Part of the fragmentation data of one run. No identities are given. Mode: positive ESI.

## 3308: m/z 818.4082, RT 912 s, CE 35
455.2665: 5% / 472.2554: 6% / 571.2299: 5% / 665.8188: 15% / 666.4829: 5% / 680.0250: 54% / 687.9647: 7% / 722.3335: 5% / 722.9766: 9% / 736.1716: 41% / 736.9309: 21% / 744.4654: 14% / 777.8857: 36% / 778.5328: 13% / 786.6008: 100% / 801.1143: 10% / 801.8635: 4% / 808.4123: 5%

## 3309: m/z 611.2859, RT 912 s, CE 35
195.0170: 13% / 196.0774: 9% / 237.1518: 5% / 366.2643: 8% / 367.2696: 10% / 368.2800: 7% / 397.2162: 29% / 398.2599: 58% / 399.2311: 82% / 436.2792: 6% / 437.2476: 9% / 438.1451: 9% / 448.3154: 18% / 449.2449: 58% / 450.2111: 100% / 579.4013: 44% / 593.2913: 6% / 594.2043: 4%

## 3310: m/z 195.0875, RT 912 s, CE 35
69.0824: 7% / 107.1460: 11% / 109.0200: 4% / 110.0810: 24% / 132.0976: 5% / 135.1369: 9% / 136.9496: 4% / 149.0420: 13% / 151.1137: 31% / 152.1234: 17% / 153.9884: 100% / 160.9545: 4% / 167.1102: 30% / 173.9494: 11% / 177.2080: 82% / 178.1162: 4% / 180.0289: 6% / 186.0610: 19%

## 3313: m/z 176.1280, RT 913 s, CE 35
130.1024: 22% / 135.0327: 4% / 149.0815: 4% / 158.0936: 36% / 159.0596: 100% / 166.8105: 2%

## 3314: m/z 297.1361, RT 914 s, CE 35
163.0996: 1% / 165.1257: 3% / 195.0157: 7% / 251.1172: 1% / 252.7217: 100% / 253.7725: 1% / 265.7251: 42% / 271.2628: 3% / 279.6897: 66%

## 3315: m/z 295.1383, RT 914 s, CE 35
189.1821: 4% / 202.1465: 4% / 223.2048: 4% / 232.1375: 6% / 233.0696: 3% / 249.1886: 100% / 250.0821: 28% / 250.9422: 3% / 267.1966: 8% / 272.1455: 8% / 272.7986: 4% / 274.1768: 4% / 276.2342: 9% / 277.1702: 42% / 278.3011: 6% / 285.9612: 38% / 286.7307: 4% / 288.0701: 5%

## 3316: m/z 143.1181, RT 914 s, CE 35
77.0591: 1% / 97.0527: 9% / 98.9005: 2% / 101.0221: 5% / 102.0899: 41% / 115.1481: 5% / 120.0316: 2% / 121.9296: 2% / 122.8544: 1% / 125.0167: 100% / 134.1134: 3%

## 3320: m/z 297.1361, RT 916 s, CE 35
165.2046: 56% / 166.1163: 12% / 179.1794: 8% / 179.8797: 14% / 195.0635: 100% / 196.9971: 11% / 222.0153: 14% / 237.1625: 12% / 244.2672: 8% / 248.8984: 19% / 251.0352: 36% / 254.1724: 27% / 256.1113: 8% / 261.1362: 14% / 271.2322: 37% / 274.3270: 8% / 280.8020: 9% / 293.1936: 12%

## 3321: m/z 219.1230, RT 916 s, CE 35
135.0201: 2% / 141.1408: 4% / 147.9525: 3% / 149.1394: 3% / 153.0729: 2% / 161.1838: 3% / 171.0430: 10% / 173.0090: 100% / 175.0947: 3% / 177.0334: 3% / 183.1863: 7% / 186.0419: 4% / 189.2042: 3% / 191.1099: 11% / 198.0316: 5% / 201.0813: 39% / 210.1626: 2% / 210.9795: 3%

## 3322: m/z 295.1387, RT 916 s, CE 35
137.1212: 2% / 163.0259: 2% / 172.9526: 2% / 205.0813: 2% / 231.2701: 3% / 232.2628: 5% / 233.1957: 3% / 237.3009: 3% / 249.1450: 100% / 250.1478: 16% / 251.1460: 3% / 265.2370: 5% / 267.2788: 6% / 271.8823: 7% / 272.8341: 5% / 277.1938: 30% / 279.3057: 4% / 285.8795: 27%

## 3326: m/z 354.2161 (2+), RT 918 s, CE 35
125.1225: 2% / 163.1167: 7% / 258.2248: 1% / 267.4233: 1% / 279.3002: 1% / 299.0912: 1% / 336.3131: 10% / 345.7810: 100% / 391.2596: 17% / 392.3253: 3% / 515.3124: 2% / 533.2933: 3%

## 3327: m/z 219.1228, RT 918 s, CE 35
115.0719: 3% / 127.0986: 4% / 140.9775: 4% / 149.0009: 5% / 151.0489: 3% / 155.0152: 2% / 159.0535: 3% / 170.9680: 7% / 173.0752: 100% / 175.1917: 4% / 177.1997: 4% / 183.0835: 11% / 191.1459: 9% / 192.1617: 5% / 198.2318: 2% / 201.0635: 50% / 203.2471: 13% / 209.9468: 16%

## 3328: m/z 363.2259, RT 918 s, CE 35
201.0690: 18% / 222.1174: 21% / 226.1168: 12% / 229.1754: 21% / 246.7406: 14% / 259.2920: 12% / 269.2324: 29% / 276.1907: 60% / 302.8234: 10% / 303.7559: 85% / 308.8722: 48% / 317.8091: 45% / 330.2800: 67% / 345.1594: 42% / 347.9177: 23% / 348.7429: 14% / 353.3700: 26% / 354.3843: 100%

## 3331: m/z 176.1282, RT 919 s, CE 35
92.9911: 1% / 130.1207: 56% / 135.1303: 18% / 149.1320: 9% / 152.8257: 6% / 154.9407: 1% / 158.1011: 100% / 159.0594: 36% / 166.8101: 6%

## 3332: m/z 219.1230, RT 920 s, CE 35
115.0562: 2% / 121.0691: 1% / 132.0905: 1% / 142.9469: 2% / 145.1667: 2% / 149.0851: 3% / 159.1897: 3% / 163.2124: 3% / 171.0818: 8% / 173.0742: 100% / 175.1279: 4% / 177.1109: 4% / 183.1457: 4% / 191.1238: 12% / 195.9188: 3% / 201.0572: 27% / 203.1812: 10% / 209.0378: 1%

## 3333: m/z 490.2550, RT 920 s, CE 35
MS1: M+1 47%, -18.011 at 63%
222.2066: 2% / 305.2138: 1% / 336.3134: 5% / 472.2457: 100%

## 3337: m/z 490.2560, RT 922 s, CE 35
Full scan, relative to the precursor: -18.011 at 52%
222.1913: 3% / 305.1889: 1% / 336.2712: 4% / 472.2932: 100% / 473.1839: 2%

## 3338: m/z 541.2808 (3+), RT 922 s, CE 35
453.7250: 2% / 474.5769: 2% / 481.9783: 3% / 483.6011: 1% / 491.4798: 19% / 497.7026: 5% / 498.3578: 2% / 509.5911: 16% / 510.3823: 3% / 525.5805: 9% / 582.5877: 1% / 611.3818: 1% / 626.3088: 2% / 680.0279: 11% / 736.2673: 100% / 736.9175: 77% / 809.2310: 1% / 1222.0044: 1%

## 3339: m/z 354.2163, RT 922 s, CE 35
129.1375: 3% / 151.1691: 4% / 163.1297: 12% / 249.8291: 2% / 267.2010: 5% / 279.2745: 2% / 291.2609: 1% / 299.1359: 4% / 308.2939: 2% / 322.2951: 2% / 325.2303: 4% / 327.8359: 1% / 331.1924: 4% / 336.2715: 18% / 345.6505: 100%

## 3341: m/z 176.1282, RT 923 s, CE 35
107.0683: 2% / 129.1376: 1% / 132.1616: 1% / 134.1454: 1% / 135.0321: 11% / 143.9950: 2% / 148.1212: 3% / 149.0919: 8% / 153.0407: 3% / 158.0175: 100% / 159.1831: 20%

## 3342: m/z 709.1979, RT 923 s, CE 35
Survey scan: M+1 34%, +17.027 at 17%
270.9028: 10% / 293.1948: 12% / 337.0541: 25% / 343.1732: 22% / 354.4023: 55% / 355.1677: 37% / 499.1541: 72% / 516.9126: 68% / 535.1910: 13% / 564.8724: 17% / 614.9460: 13% / 633.8928: 10% / 634.5422: 49% / 635.4722: 24% / 645.3289: 10% / 673.3495: 13% / 690.6098: 100% / 691.4610: 58%

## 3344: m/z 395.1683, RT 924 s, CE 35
130.0979: 2% / 162.0770: 8% / 163.1209: 3% / 230.0863: 5% / 231.1467: 5% / 248.0921: 20% / 249.1036: 30% / 265.0878: 50% / 266.0854: 100% / 319.1710: 2% / 320.2730: 14% / 377.0913: 5% / 378.1157: 1%

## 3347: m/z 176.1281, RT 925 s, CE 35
130.1268: 56% / 131.8927: 1% / 132.9294: 1% / 134.1490: 3% / 135.0194: 8% / 141.1420: 4% / 146.1251: 3% / 146.9391: 2% / 149.0923: 15% / 153.1594: 1% / 157.9946: 100% / 159.0821: 14%

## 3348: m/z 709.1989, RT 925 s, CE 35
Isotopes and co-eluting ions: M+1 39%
279.3414: 11% / 297.0839: 11% / 337.1231: 31% / 343.0148: 12% / 354.8887: 100% / 499.2029: 85% / 516.9717: 86% / 524.3450: 9% / 562.2953: 13% / 567.4447: 12% / 615.3360: 12% / 616.3307: 10% / 620.3467: 8% / 634.3451: 63% / 635.6132: 13% / 662.3486: 8% / 690.3654: 56% / 691.2452: 50%

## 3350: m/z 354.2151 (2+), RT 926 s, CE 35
125.1557: 2% / 129.1812: 1% / 163.1185: 11% / 168.8002: 1% / 203.3834: 1% / 267.2467: 2% / 279.2764: 1% / 299.2578: 2% / 331.2166: 1% / 336.3379: 14% / 337.1940: 2% / 345.6895: 100% / 346.3788: 16% / 391.2448: 16% / 392.2698: 3% / 515.3404: 2% / 533.3706: 2%

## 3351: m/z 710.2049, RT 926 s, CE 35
269.1568: 11% / 319.3147: 12% / 337.0170: 21% / 355.0279: 99% / 355.9217: 41% / 384.0495: 10% / 460.0201: 13% / 472.2769: 20% / 499.2744: 25% / 500.1243: 92% / 518.1415: 100% / 614.9135: 23% / 635.4669: 22% / 664.9991: 10% / 674.2851: 19% / 688.2036: 12% / 691.5212: 48% / 692.4433: 91%

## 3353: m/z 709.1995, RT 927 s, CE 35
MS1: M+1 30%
297.2999: 8% / 337.2375: 22% / 346.3148: 7% / 354.8723: 100% / 460.1208: 7% / 499.0104: 67% / 516.9371: 51% / 563.3840: 6% / 577.7482: 14% / 614.4802: 15% / 634.3631: 60% / 635.4291: 5% / 642.3041: 7% / 662.4873: 7% / 664.4849: 6% / 675.8071: 9% / 690.3409: 48% / 691.1867: 89%

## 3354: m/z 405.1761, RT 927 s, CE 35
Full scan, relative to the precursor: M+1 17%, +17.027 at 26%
243.1582: 31% / 260.2675: 13% / 268.0304: 12% / 302.7584: 14% / 315.2978: 13% / 317.1767: 11% / 340.2734: 43% / 360.2607: 11% / 369.3070: 12% / 370.3177: 40% / 377.0048: 12% / 383.9342: 28% / 385.1346: 24% / 387.1504: 100% / 388.1760: 84% / 392.9490: 13% / 395.2669: 39% / 396.1880: 56%

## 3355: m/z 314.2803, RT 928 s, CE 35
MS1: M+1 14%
208.2121: 2% / 222.2410: 7% / 225.1421: 1% / 226.2491: 9% / 239.2082: 3% / 240.2032: 19% / 257.2477: 11% / 279.2015: 7% / 296.3242: 21% / 297.2973: 100%

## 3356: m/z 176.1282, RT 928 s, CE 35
69.0998: 1% / 93.0763: 8% / 104.1226: 1% / 105.0787: 2% / 120.0409: 3% / 121.0732: 19% / 130.1450: 57% / 131.0886: 5% / 132.0720: 1% / 134.0902: 2% / 135.1194: 12% / 146.1371: 5% / 149.0917: 58% / 153.0194: 2% / 158.1195: 100% / 159.1051: 20%

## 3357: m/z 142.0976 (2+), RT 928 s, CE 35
60.1594: 14% / 72.2190: 2% / 83.2144: 3% / 96.1489: 8% / 97.0105: 4% / 98.0350: 70% / 100.2649: 4% / 100.9652: 3% / 103.5750: 2% / 114.0732: 15% / 121.5331: 45% / 124.1938: 100% / 125.1829: 15% / 130.7050: 7% / 133.3118: 5% / 136.0558: 3% / 139.0797: 3% / 146.3754: 4%

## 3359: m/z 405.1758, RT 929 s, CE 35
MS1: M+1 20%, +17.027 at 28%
164.1788: 7% / 196.9426: 22% / 203.1826: 8% / 243.0591: 17% / 307.1161: 14% / 308.3843: 7% / 309.3611: 21% / 337.2529: 7% / 339.7250: 20% / 359.1508: 53% / 361.3381: 19% / 370.1325: 22% / 375.0862: 8% / 381.8439: 19% / 387.1716: 100% / 388.2827: 88% / 395.9574: 40% / 399.1665: 19%

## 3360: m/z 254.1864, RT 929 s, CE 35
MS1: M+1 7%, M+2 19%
95.1003: 4% / 218.1521: 6% / 236.1517: 100% / 245.7629: 1%

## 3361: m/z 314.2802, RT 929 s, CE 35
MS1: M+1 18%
112.1360: 2% / 208.2059: 2% / 222.2181: 8% / 240.2195: 20% / 243.2821: 2% / 279.2444: 6% / 297.3023: 100%

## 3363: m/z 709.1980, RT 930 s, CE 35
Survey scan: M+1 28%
325.1710: 16% / 353.8007: 10% / 354.8825: 28% / 389.3074: 6% / 459.3170: 7% / 499.2675: 40% / 515.8521: 6% / 516.8966: 49% / 534.5620: 13% / 560.3060: 7% / 585.2221: 11% / 620.4924: 6% / 634.1891: 7% / 637.3572: 14% / 638.3929: 10% / 690.7601: 100% / 691.6924: 18% / 693.4506: 11%

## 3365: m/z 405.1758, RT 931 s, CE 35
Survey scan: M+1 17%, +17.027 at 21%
188.9562: 9% / 231.2167: 19% / 242.2843: 19% / 243.2355: 19% / 268.2379: 10% / 285.3135: 11% / 297.7302: 17% / 299.8228: 15% / 311.9650: 13% / 323.7234: 11% / 330.7296: 11% / 340.7881: 12% / 359.0997: 10% / 368.3395: 8% / 387.2439: 100% / 388.1458: 28% / 395.6978: 55% / 396.7117: 30%

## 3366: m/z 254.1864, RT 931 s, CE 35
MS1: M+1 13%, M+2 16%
112.1239: 8% / 218.1380: 6% / 236.1909: 100%

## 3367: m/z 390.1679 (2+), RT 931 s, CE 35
130.0935: 4% / 265.7037: 6% / 294.3451: 1% / 317.3357: 12% / 325.7761: 100% / 352.8535: 28% / 358.6219: 3% / 381.5013: 4% / 382.2613: 1% / 504.2224: 16% / 505.2272: 2% / 558.2608: 2% / 650.2700: 2%

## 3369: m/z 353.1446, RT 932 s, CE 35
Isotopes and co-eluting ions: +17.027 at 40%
112.1435: 27% / 203.2041: 9% / 206.2641: 11% / 222.1545: 5% / 239.2156: 2% / 277.1851: 14% / 278.2166: 66% / 279.3276: 100% / 285.1758: 2% / 308.0442: 2% / 334.3025: 19% / 336.4185: 16% / 344.0213: 5%

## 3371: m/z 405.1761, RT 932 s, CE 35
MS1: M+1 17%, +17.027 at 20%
196.1828: 16% / 211.9637: 31% / 219.1367: 36% / 242.8979: 26% / 260.2306: 27% / 268.2519: 19% / 275.7237: 13% / 314.2901: 31% / 317.2092: 15% / 318.3260: 41% / 331.7582: 46% / 347.6563: 93% / 377.1571: 22% / 387.1786: 100% / 388.7162: 28% / 390.8146: 57% / 396.2074: 92% / 397.2971: 15%

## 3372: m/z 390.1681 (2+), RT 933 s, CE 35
130.0732: 3% / 265.6177: 4% / 317.2771: 11% / 325.7672: 100% / 352.7947: 30% / 358.6332: 3% / 381.5564: 6% / 504.2244: 15% / 505.2138: 2% / 558.3542: 1% / 650.2828: 3%

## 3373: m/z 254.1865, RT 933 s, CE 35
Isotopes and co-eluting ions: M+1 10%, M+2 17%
95.1277: 3% / 112.1135: 7% / 218.2240: 7% / 236.2326: 100%

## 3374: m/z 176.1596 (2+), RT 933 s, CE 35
93.0705: 1% / 107.1395: 1% / 121.1004: 2% / 149.0370: 8% / 159.2766: 2% / 167.6418: 100% / 203.2100: 21%

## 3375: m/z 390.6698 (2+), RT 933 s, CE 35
130.0795: 3% / 265.5522: 3% / 266.2478: 1% / 317.2835: 8% / 325.8065: 100% / 326.7714: 6% / 352.8286: 28% / 353.8626: 1% / 358.6909: 2% / 359.3774: 1% / 381.5375: 5% / 382.2600: 1% / 504.2504: 9% / 505.2512: 2% / 547.4222: 1% / 650.2785: 3%

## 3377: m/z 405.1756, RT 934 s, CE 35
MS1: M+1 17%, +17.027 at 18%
197.1109: 14% / 207.0610: 16% / 229.0737: 17% / 243.0334: 37% / 270.8267: 31% / 313.2753: 35% / 315.2279: 19% / 320.2434: 17% / 324.8033: 17% / 340.6732: 36% / 362.3156: 17% / 371.3989: 28% / 373.0140: 18% / 381.4637: 22% / 387.2952: 100% / 391.4315: 24% / 392.8264: 42% / 395.9655: 97%

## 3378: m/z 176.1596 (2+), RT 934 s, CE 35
93.0937: 1% / 107.1917: 1% / 121.0484: 2% / 149.1570: 7% / 159.2861: 2% / 167.6750: 100% / 203.2386: 20%

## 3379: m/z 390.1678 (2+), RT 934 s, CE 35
130.0838: 3% / 265.6760: 4% / 308.0484: 1% / 317.2498: 9% / 321.0599: 1% / 325.7183: 100% / 352.6760: 23% / 353.3474: 4% / 358.6225: 1% / 381.4991: 6% / 504.2558: 12% / 505.3708: 2% / 558.3188: 1% / 650.3384: 4%

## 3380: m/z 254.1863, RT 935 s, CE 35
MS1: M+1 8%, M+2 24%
112.1275: 8% / 131.1277: 2% / 218.1737: 7% / 236.1918: 100%

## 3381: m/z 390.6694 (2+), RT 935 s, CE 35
130.1210: 4% / 265.7362: 5% / 294.3375: 1% / 317.2870: 10% / 325.8123: 100% / 326.6809: 3% / 352.8779: 29% / 358.5877: 2% / 381.4969: 5% / 382.3656: 1% / 504.2408: 11% / 505.2756: 4% / 650.2773: 3%

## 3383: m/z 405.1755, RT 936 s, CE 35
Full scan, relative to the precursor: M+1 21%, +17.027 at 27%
219.2526: 11% / 243.0894: 20% / 271.2034: 11% / 283.2100: 11% / 300.0739: 20% / 301.2368: 17% / 318.2339: 17% / 332.0728: 14% / 340.4031: 18% / 343.2396: 12% / 358.9648: 11% / 361.1037: 18% / 363.3221: 29% / 371.7696: 12% / 377.1665: 14% / 387.1660: 100% / 396.3419: 76% / 397.2361: 42%

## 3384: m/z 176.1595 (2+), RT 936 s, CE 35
93.1382: 1% / 121.1293: 2% / 149.0625: 7% / 159.2583: 1% / 167.6910: 100% / 203.2975: 19%

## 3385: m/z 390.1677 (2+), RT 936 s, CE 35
130.1130: 4% / 265.7231: 5% / 294.3267: 2% / 317.2714: 11% / 325.7614: 100% / 343.8261: 1% / 352.7204: 30% / 353.3275: 4% / 358.5363: 3% / 381.5594: 6% / 504.2403: 15% / 505.2414: 2% / 558.1115: 1% / 650.3959: 3%

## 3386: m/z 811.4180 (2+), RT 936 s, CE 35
666.4252: 13% / 679.8231: 9% / 680.5094: 59% / 722.8090: 13% / 723.5472: 6% / 736.7927: 100% / 737.5145: 45% / 788.3719: 19% / 789.0736: 7% / 793.6837: 13% / 995.3145: 5% / 1065.3993: 4% / 1066.4562: 8% / 1164.7406: 12% / 1165.5831: 15% / 1166.4866: 9% / 1221.5779: 4% / 1222.6169: 8%

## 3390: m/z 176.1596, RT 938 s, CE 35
83.1110: 6% / 93.0696: 18% / 121.1374: 32% / 129.1587: 6% / 130.1550: 8% / 131.0545: 7% / 149.0975: 100% / 158.0629: 13% / 159.1701: 31%

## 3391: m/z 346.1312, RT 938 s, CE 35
122.0508: 6% / 147.1333: 1% / 189.0369: 4% / 195.1919: 6% / 204.1422: 2% / 207.1302: 30% / 225.0757: 37% / 310.1439: 4% / 328.1358: 100% / 329.2321: 2% / 336.7713: 2% / 337.9294: 1%

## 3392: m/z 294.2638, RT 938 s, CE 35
112.0332: 2% / 173.1453: 3% / 249.1490: 100% / 276.2663: 4% / 277.2350: 3% / 285.1186: 6%

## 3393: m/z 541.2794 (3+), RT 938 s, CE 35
404.9174: 1% / 456.2131: 1% / 482.0994: 1% / 483.9874: 1% / 491.4083: 9% / 497.9684: 5% / 509.7728: 8% / 525.6268: 7% / 583.1788: 1% / 626.3350: 2% / 680.1412: 5% / 736.5831: 100% / 737.4263: 4%

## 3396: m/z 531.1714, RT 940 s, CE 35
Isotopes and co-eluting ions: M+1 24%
177.1464: 100% / 245.1818: 6% / 264.1608: 13% / 286.1004: 10% / 293.1892: 14% / 320.1542: 6% / 321.1762: 25% / 322.2159: 5% / 337.2873: 5% / 339.0784: 25% / 368.9852: 13% / 371.3619: 6% / 399.1946: 34% / 475.7126: 6% / 496.3156: 5% / 512.1208: 11% / 513.1321: 37% / 514.2206: 10%

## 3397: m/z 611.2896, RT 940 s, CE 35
195.1321: 13% / 196.1839: 9% / 366.2456: 8% / 367.2220: 12% / 368.2179: 6% / 369.3002: 6% / 370.2402: 9% / 397.2696: 32% / 398.2961: 65% / 399.2944: 80% / 436.2994: 6% / 437.2155: 9% / 438.2422: 12% / 448.2034: 21% / 449.2795: 67% / 450.3284: 100% / 578.7253: 9% / 579.4011: 34%

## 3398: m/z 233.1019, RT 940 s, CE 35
71.0557: 6% / 81.0378: 1% / 97.0992: 7% / 109.0993: 22% / 127.1250: 22% / 145.0989: 17% / 155.1533: 10% / 167.0165: 3% / 187.0831: 2% / 188.0902: 7% / 191.8479: 6% / 196.9314: 23% / 205.2171: 1% / 215.0825: 100% / 224.1482: 1%

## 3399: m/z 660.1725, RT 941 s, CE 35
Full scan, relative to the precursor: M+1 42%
207.0417: 8% / 208.1001: 6% / 236.1018: 10% / 264.0637: 100% / 297.1762: 6% / 321.0873: 50% / 339.0614: 17% / 347.1668: 5% / 348.0565: 6% / 365.1076: 7% / 393.0979: 63% / 404.9661: 6% / 468.1135: 34% / 513.0486: 8% / 531.1240: 64% / 585.2057: 51% / 642.2476: 12% / 643.2350: 5%

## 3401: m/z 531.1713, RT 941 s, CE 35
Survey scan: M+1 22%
177.1784: 100% / 222.1486: 3% / 264.0504: 6% / 285.9828: 2% / 293.1675: 8% / 321.1721: 13% / 322.1507: 3% / 338.3422: 12% / 339.0038: 28% / 368.8891: 12% / 371.1670: 3% / 381.2315: 3% / 399.1707: 10% / 449.9797: 2% / 476.0234: 5% / 512.0381: 3% / 513.1675: 15% / 514.2316: 5%

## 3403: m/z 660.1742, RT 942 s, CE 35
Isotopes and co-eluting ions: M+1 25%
207.0259: 6% / 208.0272: 4% / 236.1447: 8% / 264.0532: 100% / 274.2211: 4% / 297.2031: 4% / 321.0209: 11% / 338.9839: 13% / 347.1034: 6% / 364.9844: 4% / 393.0588: 36% / 404.9824: 3% / 428.0120: 5% / 468.0706: 22% / 513.0864: 4% / 531.0369: 46% / 585.1544: 54% / 642.1110: 10%

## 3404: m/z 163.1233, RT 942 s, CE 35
87.0916: 1% / 89.0147: 27% / 91.1217: 8% / 101.1013: 9% / 107.1227: 100% / 117.1115: 2% / 119.0431: 3% / 120.0627: 7% / 121.1484: 11% / 121.9142: 13% / 131.1092: 2% / 135.1763: 23% / 137.0536: 3% / 140.0345: 5% / 145.0896: 71% / 151.0852: 2% / 153.1944: 5%

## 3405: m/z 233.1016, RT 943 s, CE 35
71.0430: 5% / 85.1022: 2% / 97.0243: 7% / 99.1053: 1% / 127.0806: 21% / 145.1233: 13% / 155.0420: 12% / 167.0083: 1% / 187.0623: 1% / 188.1666: 5% / 191.8421: 5% / 196.9505: 19% / 205.1391: 1% / 215.0802: 100% / 222.1656: 2% / 224.2376: 4% / 224.8471: 1%

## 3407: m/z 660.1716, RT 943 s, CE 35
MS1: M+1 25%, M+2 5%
207.0755: 9% / 236.0905: 13% / 264.0609: 100% / 274.1409: 4% / 297.2505: 5% / 321.0405: 3% / 339.0107: 11% / 347.1558: 5% / 365.0779: 4% / 393.0836: 32% / 405.0446: 4% / 428.1664: 4% / 468.1284: 15% / 513.1960: 5% / 531.0911: 45% / 585.1968: 60% / 642.1606: 6% / 643.2347: 5%

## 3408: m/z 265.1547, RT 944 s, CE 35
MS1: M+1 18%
114.0925: 12% / 115.1173: 9% / 152.1358: 7% / 177.0708: 80% / 206.1169: 22% / 223.1699: 2% / 248.1876: 100% / 256.0556: 1%

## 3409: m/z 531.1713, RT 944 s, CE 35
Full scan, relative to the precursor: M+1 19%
177.0435: 100% / 222.0294: 4% / 264.1976: 2% / 293.2042: 9% / 320.9359: 16% / 322.1871: 5% / 338.9062: 35% / 340.1890: 5% / 368.7864: 10% / 399.1766: 5% / 423.8599: 4% / 450.4982: 3% / 492.4291: 2% / 496.3062: 3% / 513.1629: 13% / 514.2103: 6% / 521.2033: 3% / 522.1046: 4%

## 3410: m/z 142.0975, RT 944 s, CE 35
60.0861: 16% / 72.0503: 7% / 83.0376: 2% / 96.0746: 3% / 98.0839: 100% / 99.0290: 2% / 101.0032: 1% / 114.1127: 10% / 124.1351: 35% / 129.8943: 1% / 138.9328: 2%

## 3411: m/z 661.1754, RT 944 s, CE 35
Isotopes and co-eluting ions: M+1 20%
207.1097: 8% / 208.0126: 12% / 236.0517: 11% / 237.0187: 9% / 264.0123: 100% / 265.1165: 97% / 338.9594: 10% / 339.9584: 13% / 392.9869: 19% / 394.0117: 42% / 429.1363: 7% / 468.0042: 9% / 469.0277: 31% / 531.1946: 26% / 532.0287: 65% / 585.3279: 16% / 586.1854: 86% / 643.2131: 19%

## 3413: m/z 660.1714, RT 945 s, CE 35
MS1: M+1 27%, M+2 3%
207.0145: 9% / 208.0975: 4% / 236.0244: 7% / 264.0426: 100% / 274.1158: 6% / 297.0504: 6% / 339.0811: 13% / 347.1869: 4% / 365.1723: 4% / 393.1256: 43% / 423.0106: 4% / 428.1278: 5% / 468.0276: 22% / 513.0632: 8% / 531.0676: 52% / 585.2082: 62% / 642.1482: 8% / 643.1274: 4%

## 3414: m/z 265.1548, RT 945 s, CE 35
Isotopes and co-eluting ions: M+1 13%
98.1371: 2% / 114.0965: 13% / 152.1574: 8% / 177.0360: 84% / 206.1389: 23% / 223.2294: 1% / 248.1923: 100% / 256.2726: 1%

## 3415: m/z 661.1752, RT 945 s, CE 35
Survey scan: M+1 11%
207.1321: 11% / 208.1867: 11% / 236.0476: 9% / 236.9884: 10% / 264.0495: 100% / 265.0865: 87% / 338.9438: 8% / 340.1306: 13% / 393.0464: 21% / 394.0327: 35% / 429.1697: 8% / 468.0699: 10% / 469.0563: 26% / 531.1403: 22% / 532.1442: 76% / 585.3154: 12% / 586.2314: 66% / 643.1684: 16%

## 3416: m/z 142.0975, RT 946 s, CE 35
83.1055: 3% / 97.9461: 100% / 110.0228: 1% / 113.9300: 8% / 124.0761: 28% / 125.0871: 20%

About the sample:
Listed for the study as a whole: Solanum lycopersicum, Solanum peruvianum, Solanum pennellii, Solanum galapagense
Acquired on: LTQ-FT (Thermo Fisher Scientific)
Sample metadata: cultivar: LA0716; organism: Solanum pennellii; tissue: fruit
Data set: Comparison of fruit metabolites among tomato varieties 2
